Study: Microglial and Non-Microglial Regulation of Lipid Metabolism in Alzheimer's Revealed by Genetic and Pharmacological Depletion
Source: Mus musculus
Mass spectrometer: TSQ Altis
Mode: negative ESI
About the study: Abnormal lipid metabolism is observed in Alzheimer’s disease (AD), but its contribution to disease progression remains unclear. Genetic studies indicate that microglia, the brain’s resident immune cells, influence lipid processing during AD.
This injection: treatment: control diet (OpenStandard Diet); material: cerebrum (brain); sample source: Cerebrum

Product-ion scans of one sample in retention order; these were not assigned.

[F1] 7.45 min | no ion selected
(550.5393, 99); (551.6667, 14); (564.4740, 100); (565.4749, 37); (568.5833, 17)

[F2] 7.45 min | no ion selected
(550.4554, 33); (551.3372, 15); (559.7500, 5); (560.6667, 19); (564.4424, 100); (565.7500, 15);
(644.9167, 7); (646.3399, 19); (688.5013, 14); (695.8333, 5)

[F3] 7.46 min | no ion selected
(537.6048, 30); (540.6667, 7); (550.4615, 37); (551.4167, 9); (564.4649, 75); (646.6931, 100);
(648.5837, 12); (660.2500, 12); (666.5840, 15); (674.5013, 7); (687.5833, 23); (696.5833, 12)

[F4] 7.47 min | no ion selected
(511.2617, 14); (550.4133, 67); (551.6429, 14); (564.3239, 100); (565.4525, 43); (566.4174, 24);
(580.4167, 7)

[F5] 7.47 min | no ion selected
(550.5274, 30); (551.5833, 7); (559.6667, 6); (563.4203, 4); (564.5081, 100); (565.7253, 7);
(575.2540, 7); (663.3333, 9)

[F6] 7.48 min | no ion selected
(550.4261, 100); (564.5891, 46); (565.3333, 8); (606.4167, 12)

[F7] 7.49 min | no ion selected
(513.4167, 14); (533.5000, 16); (550.5394, 100); (551.4838, 75); (554.5839, 53); (564.4830, 83);
(566.5004, 23); (646.8351, 70)

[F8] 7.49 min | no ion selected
(550.5839, 18); (551.5453, 7); (553.6667, 9); (564.5842, 100); (565.2688, 27); (597.5000, 16);
(606.6667, 16); (619.5833, 9)

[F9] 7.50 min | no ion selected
(504.5837, 9); (537.0047, 20); (541.2547, 8); (550.4429, 95); (551.2390, 31); (564.5671, 100);
(565.5736, 11); (579.4188, 26); (593.5833, 5)

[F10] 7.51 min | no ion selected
(550.4784, 100); (564.4870, 33); (565.6138, 8); (621.8333, 8); (650.4178, 5); (674.4171, 6)

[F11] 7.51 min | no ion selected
(541.3344, 19); (550.5376, 95); (551.5493, 8); (564.5833, 100); (565.4818, 26); (597.5021, 5)

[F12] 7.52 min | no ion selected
(550.6443, 93); (551.7623, 10); (552.4167, 4); (564.5880, 100); (646.7526, 19)
